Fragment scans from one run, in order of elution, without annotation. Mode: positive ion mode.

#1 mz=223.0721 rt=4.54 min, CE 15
msms:
  162.0880: 999
  207.9561: 779
  164.9921: 707
  155.0840: 609
  208.0889: 585
  145.1044: 560
  177.0642: 512
  128.0605: 487
  111.0558: 485
  132.9079: 439
  141.0732: 414
  153.9173: 390
  167.9162: 366

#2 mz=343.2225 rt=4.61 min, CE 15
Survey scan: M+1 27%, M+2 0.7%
msms:
  232.0231: 999
  131.0499: 882
  231.0119: 849
  172.9375: 599
  171.0916: 583
  183.1181: 533
  171.0800: 513
  325.1673: 483
  216.8330: 466
  123.0463: 450
  199.0045: 433
  270.8971: 433
  188.1398: 400
  255.1089: 400
  128.0601: 383
  210.9112: 383
  144.0576: 366
  105.0354: 350
  239.0598: 349
  163.0370: 333
  237.0778: 333
  287.0780: 333
  203.0783: 332
  158.1160: 316
  194.9727: 316
  201.0225: 316
  247.0937: 316
  329.1644: 316

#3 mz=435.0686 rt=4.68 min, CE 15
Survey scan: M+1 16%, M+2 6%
msms:
  353.0932: 999
  259.1293: 322
  128.0646: 247
  323.0880: 235
  145.1034: 220
  355.1126: 213
  310.0691: 206
  244.0940: 192
  293.8300: 192
  279.0057: 185
  260.0923: 178
  285.0735: 178
  299.7828: 178
  341.8131: 178
  332.0571: 172
  214.0087: 165
  313.9857: 158
  109.8783: 151
  172.0447: 151
  304.0742: 151
  332.1169: 151
  435.0658: 151
  251.8025: 144
  300.0560: 144
  280.1431: 137
  324.0838: 137
  336.0989: 137
  304.3561: 137

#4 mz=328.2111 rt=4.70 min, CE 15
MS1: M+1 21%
msms:
  209.8718: 999
  269.7664: 587
  268.2264: 493
  167.1052: 487
  244.0470: 400
  211.8758: 396
  249.8305: 356
  193.0634: 312
  189.0237: 287
  137.0554: 269
  328.2083: 256
  106.0438: 244
  281.9160: 244
  139.1109: 231
  299.1838: 231
  322.0634: 231
  163.0189: 230
  130.8974: 225
  227.0254: 225
  228.8864: 225
  269.9072: 225
  227.8844: 220
  191.8631: 212
  201.1307: 212
  204.9074: 200
  206.0917: 200
  231.8663: 200
  210.8709: 194

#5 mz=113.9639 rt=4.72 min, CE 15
msms:
  102.9524: 999

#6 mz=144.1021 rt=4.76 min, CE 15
msms:
  144.0995: 999
  122.4952: 976

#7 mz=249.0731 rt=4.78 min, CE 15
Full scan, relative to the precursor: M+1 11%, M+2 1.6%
msms:
  149.9060: 999
  132.9030: 482
  167.9173: 366
  120.0810: 348
  194.7982: 343
  190.9328: 315
  121.0237: 292
  234.0736: 264
  132.9079: 255
  191.9344: 246
  149.9104: 245
  108.0141: 236
  166.8226: 236
  179.2083: 236
  109.0846: 227
  130.9776: 213
  133.9113: 213
  195.9217: 171
  166.1284: 171
  188.9812: 167
  198.9879: 167
  109.1073: 162
  145.0681: 153
  165.9564: 148
  245.2224: 148
  196.9310: 144
  136.8806: 139
  112.1203: 134

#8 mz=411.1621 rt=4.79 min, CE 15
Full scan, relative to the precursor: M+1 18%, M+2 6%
msms:
  176.0806: 999
  136.8652: 738
  181.9675: 622
  213.0893: 594
  235.1326: 572
  281.7443: 521
  163.0748: 507
  235.1264: 478
  236.0613: 478
  230.9985: 463
  340.3037: 463
  142.0528: 449
  353.0816: 449
  265.8092: 434
  291.2063: 434
  295.1731: 420
  121.0266: 405
  139.0763: 405
  199.0190: 405
  402.7255: 405
  255.8936: 391
  329.9262: 391
  239.1243: 377
  180.0383: 347
  222.0433: 319
  262.1341: 319
  309.1057: 319
  203.9816: 304

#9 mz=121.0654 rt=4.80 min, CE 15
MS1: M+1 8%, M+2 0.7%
msms:
  120.0783: 999

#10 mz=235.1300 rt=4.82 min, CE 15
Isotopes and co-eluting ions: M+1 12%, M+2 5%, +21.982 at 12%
msms:
  132.9041: 999
  131.9179: 191
  133.9113: 185
  138.9639: 182
  149.9072: 153
  169.1022: 153
  133.9178: 151
  134.9086: 140
  151.9094: 137
  185.9223: 124
  171.0781: 116
  122.9727: 104
  134.9136: 103
  181.0995: 100
  132.0675: 95
  168.9172: 95
  105.0342: 91
  144.0445: 91
  235.1304: 91
  168.9238: 83
  156.9732: 79
  170.0563: 79
  150.9113: 75
  159.9543: 75
  163.1153: 75
  168.9282: 75
  102.9671: 70
  160.0552: 69

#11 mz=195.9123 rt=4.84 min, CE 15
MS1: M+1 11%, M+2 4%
msms:
  157.9363: 999
  121.0282: 942
  154.1586: 848
  129.0343: 773
  146.1401: 735
  173.1280: 735
  118.9433: 698
  112.0478: 659
  191.9221: 641
  174.2094: 603
  140.0463: 565
  171.8760: 565
  173.8788: 547
  116.9761: 528
  138.9632: 528
  163.0479: 528
  119.0821: 525
  170.0273: 452
  131.8370: 427
  149.9716: 377
  158.9588: 377
  185.1394: 377
  140.8934: 375
  161.8213: 373
  120.9547: 358
  144.0553: 358
  156.0700: 358
  172.1622: 358

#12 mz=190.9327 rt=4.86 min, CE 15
msms:
  161.1381: 999
  124.0507: 782
  152.9032: 723
  147.1161: 689
  108.0888: 617

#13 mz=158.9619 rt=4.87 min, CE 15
msms:
  139.5115: 999
  114.0470: 909
  131.0487: 690
  127.0564: 533

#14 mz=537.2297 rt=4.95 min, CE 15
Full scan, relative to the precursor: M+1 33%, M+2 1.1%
msms:
  361.1964: 999
  361.2048: 294
  343.1888: 261
  178.0340: 256
  416.1157: 204
  502.1703: 185
  280.0007: 180
  314.1066: 175
  294.8389: 161
  243.0026: 152
  281.1236: 147
  121.0644: 137
  130.0649: 137
  431.0706: 137
  220.0424: 133
  264.1496: 128
  495.2252: 123
  189.1276: 118
  195.8865: 118
  344.1816: 118
  491.2490: 118
  519.0175: 118
  401.2266: 109
  277.8453: 104
  296.1202: 99
  320.8571: 99
  321.0194: 99
  362.2072: 99

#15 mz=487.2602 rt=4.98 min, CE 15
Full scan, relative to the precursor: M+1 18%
msms:
  487.2629: 999
  205.8687: 82
  422.1651: 68
  310.1227: 64
  296.1160: 62
  275.0869: 58
  214.9939: 51
  258.1051: 50
  382.9453: 47
  452.0765: 47
  362.0045: 41
  393.7495: 41
  448.4233: 41
  320.7260: 40
  198.9511: 37
  441.0014: 36
  290.7961: 35
  315.0523: 35
  174.7964: 34
  227.2440: 34
  395.0430: 34
  463.6786: 34
  268.1290: 33
  155.9508: 31
  412.0594: 31
  314.1406: 30
  445.2487: 30
  137.1080: 29

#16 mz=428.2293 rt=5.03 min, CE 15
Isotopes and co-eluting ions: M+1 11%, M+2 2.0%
msms:
  428.2310: 999
  282.1755: 378
  354.1974: 370
  195.9240: 327
  133.0654: 231
  160.0773: 227
  158.8686: 207
  367.9504: 203
  125.9606: 191
  255.1541: 187
  371.1357: 187
  153.9329: 179
  322.9135: 175
  124.9516: 171
  255.1327: 167
  199.9276: 151
  237.7473: 151
  286.7353: 151
  340.9213: 147
  351.7522: 147
  364.9244: 147
  292.0829: 143
  424.1112: 143
  423.3288: 139
  281.0219: 135
  344.0070: 135
  170.9871: 131
  269.2640: 131

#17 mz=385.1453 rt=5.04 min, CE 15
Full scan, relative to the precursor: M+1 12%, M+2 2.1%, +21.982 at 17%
msms:
  202.1868: 999
  279.2155: 980
  327.1288: 903
  203.0725: 749
  277.0483: 749
  224.1217: 711
  221.0856: 692
  237.8266: 692
  261.8519: 653
  149.9989: 634
  248.8325: 596
  114.0563: 538
  132.9026: 538
  288.7350: 538
  143.0857: 519
  218.2601: 500
  273.7944: 500
  322.2226: 480
  105.0716: 461
  212.8682: 461
  238.9657: 461
  228.1447: 442
  287.1255: 442
  309.2479: 442
  329.0729: 442
  241.0458: 423
  279.1191: 423
  283.8123: 423

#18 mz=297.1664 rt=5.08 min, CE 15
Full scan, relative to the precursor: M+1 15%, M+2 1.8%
msms:
  220.0132: 999
  149.9060: 978
  112.9246: 937
  227.8838: 916
  165.0352: 766
  115.9626: 728
  178.0821: 728
  165.0389: 701
  197.0996: 687
  170.9774: 541
  216.9604: 541
  227.0070: 541
  107.0845: 539
  167.9185: 520
  187.0086: 520
  121.0384: 500
  147.9929: 437
  173.0327: 437
  179.0865: 437
  195.9139: 437
  110.9744: 416
  174.1315: 416
  221.0502: 416
  165.0210: 395
  205.0136: 395
  208.0148: 395
  154.0082: 333
  171.8609: 333

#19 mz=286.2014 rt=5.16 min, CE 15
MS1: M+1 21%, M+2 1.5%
msms:
  102.0916: 999
  277.0172: 963
  124.0647: 831
  161.1274: 812
  114.8508: 793
  264.9931: 793
  209.8707: 788
  253.1954: 775
  253.9422: 775
  111.0603: 737
  113.0398: 737
  226.7388: 718
  144.1040: 699
  212.9678: 680
  199.9295: 642
  262.8107: 604
  277.0017: 585
  188.0652: 567
  120.8766: 548
  206.8676: 548
  105.0319: 544
  245.9002: 538
  204.1263: 529
  120.9444: 510
  210.8806: 491
  109.1004: 472
  160.9378: 453
  250.7531: 453

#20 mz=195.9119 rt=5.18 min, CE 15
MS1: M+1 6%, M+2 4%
msms:
  141.0698: 999
  157.0719: 774
  147.0159: 724
  193.0892: 674
  108.0513: 649
  118.9247: 643
  153.0734: 599
  136.9367: 549
  107.0484: 524
  106.9941: 494
  120.9508: 450
  154.0666: 450
  139.0942: 400
  139.0396: 391
  193.1924: 375

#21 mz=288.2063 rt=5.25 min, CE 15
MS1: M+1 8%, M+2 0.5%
msms:
  228.1336: 999
  144.1014: 873
  146.1129: 493
  288.2045: 470
  145.1079: 411
  130.0636: 397
  144.0974: 342
  145.0982: 338
  159.1164: 294
  228.1281: 282
  157.8957: 279
  228.8797: 250
  168.9157: 242
  205.0891: 242
  243.0605: 242
  201.0093: 220
  178.0860: 198
  199.9633: 198
  148.9833: 190
  168.0018: 176
  187.0083: 176
  200.9648: 169
  249.8711: 169
  101.0937: 162
  114.9628: 154
  229.0948: 154
  129.9015: 147
  196.1225: 147

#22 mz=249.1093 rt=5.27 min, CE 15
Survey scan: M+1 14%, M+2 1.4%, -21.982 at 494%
msms:
  149.9073: 999
  132.9059: 782
  190.9304: 467
  150.9147: 446
  167.9168: 328
  133.9069: 253
  132.0819: 192
  153.0711: 160
  196.9215: 160
  133.9126: 154
  190.9380: 154
  233.1261: 135
  151.9242: 131
  230.9157: 131
  139.1012: 122
  135.0910: 115
  181.1043: 115
  151.0553: 111
  168.0922: 111
  149.9372: 102
  151.9116: 98
  172.8628: 98
  197.9288: 98
  146.0604: 94
  194.0768: 90
  148.9237: 86
  246.9366: 86
  131.9058: 82

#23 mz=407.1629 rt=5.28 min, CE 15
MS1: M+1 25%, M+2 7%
msms:
  233.0273: 999
  231.1383: 236
  131.0491: 157
  174.0130: 148
  235.0398: 148
  163.0228: 142
  191.0197: 142
  217.0315: 137
  135.0292: 128
  207.0775: 128
  175.0564: 128
  187.0195: 111
  153.9105: 105
  143.0859: 105
  144.9908: 100
  202.0083: 94
  317.0688: 94
  334.2766: 94
  223.9058: 88
  236.0445: 88
  218.0002: 85
  353.8373: 83
  158.0622: 80
  202.0301: 79
  131.0874: 77
  187.1114: 77
  201.0558: 77
  163.0718: 74

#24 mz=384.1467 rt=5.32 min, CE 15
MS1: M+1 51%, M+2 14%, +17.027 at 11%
msms:
  151.0772: 999
  259.1343: 967
  231.1348: 824
  209.0595: 714
  289.1620: 714
  187.0344: 698
  216.1139: 698
  354.7115: 682
  171.1187: 666
  171.8586: 650
  189.0902: 634
  212.8704: 619
  305.8182: 619
  333.1134: 587
  319.8934: 571
  213.0220: 555
  198.1017: 539
  379.6650: 523
  211.1725: 507
  172.0853: 504
  187.0093: 476
  221.0045: 444
  293.9388: 444
  212.0911: 428
  104.0588: 396
  217.1260: 396
  326.8676: 396
  219.0756: 380

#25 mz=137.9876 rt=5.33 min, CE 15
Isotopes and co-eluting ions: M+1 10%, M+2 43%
msms:
  111.9952: 999

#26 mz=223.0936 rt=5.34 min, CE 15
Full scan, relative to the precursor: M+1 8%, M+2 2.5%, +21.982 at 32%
msms:
  151.9215: 999
  101.9503: 812
  130.9111: 787
  167.9189: 666
  132.9021: 636
  190.9303: 575
  142.0376: 484
  107.9940: 454
  139.0457: 424

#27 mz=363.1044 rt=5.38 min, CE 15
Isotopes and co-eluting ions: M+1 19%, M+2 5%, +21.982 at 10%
msms:
  289.8418: 999
  146.0751: 975
  234.0542: 951
  246.8825: 902
  194.0309: 731
  207.1098: 658
  224.0332: 634
  228.9868: 634
  227.0231: 633
  174.0660: 609
  174.9014: 609
  206.8674: 609
  188.0140: 606
  149.0601: 585
  171.8614: 585
  149.1356: 561
  305.0731: 561
  148.9861: 536
  175.0392: 536
  195.8708: 536
  168.0842: 512
  176.0526: 512
  184.0821: 512
  217.0229: 512
  285.1883: 512
  153.0031: 463
  281.9965: 463
  311.0809: 463

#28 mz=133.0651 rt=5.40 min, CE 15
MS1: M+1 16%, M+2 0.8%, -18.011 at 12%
msms:
  110.0149: 999

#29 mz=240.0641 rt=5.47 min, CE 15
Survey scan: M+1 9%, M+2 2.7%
msms:
  119.9502: 999
  115.0540: 459
  184.0880: 430
  116.0629: 365
  169.0793: 344
  205.9286: 322
  150.9475: 301
  131.0499: 279
  143.0494: 279
  226.0619: 279
  176.1417: 269
  171.0744: 269
  123.0497: 247
  153.0671: 247
  172.9867: 247
  144.0752: 236
  156.8882: 236
  123.0825: 226
  149.9051: 224
  131.9522: 213
  135.1468: 204
  143.0751: 204
  169.1108: 204
  170.0628: 204
  139.1104: 183
  139.0521: 182
  134.0954: 172
  165.0954: 161

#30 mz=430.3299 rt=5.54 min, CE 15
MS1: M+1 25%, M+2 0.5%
msms:
  430.3293: 999
  255.0958: 655
  185.9596: 251
  412.3232: 214
  293.0603: 208
  149.9034: 196
  173.9703: 196
  260.2384: 190
  266.0425: 190
  386.3079: 184
  416.1507: 165
  249.1676: 159
  298.0824: 159
  374.9517: 159
  135.9670: 153
  187.0232: 147
  291.2134: 147
  214.8951: 141
  229.1456: 140
  164.0794: 135
  257.1104: 135
  358.2291: 135
  113.9376: 122
  241.0294: 122
  253.0471: 122
  315.9527: 122
  226.9640: 122
  137.9720: 120

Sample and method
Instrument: Waters SYNAPT G2-S
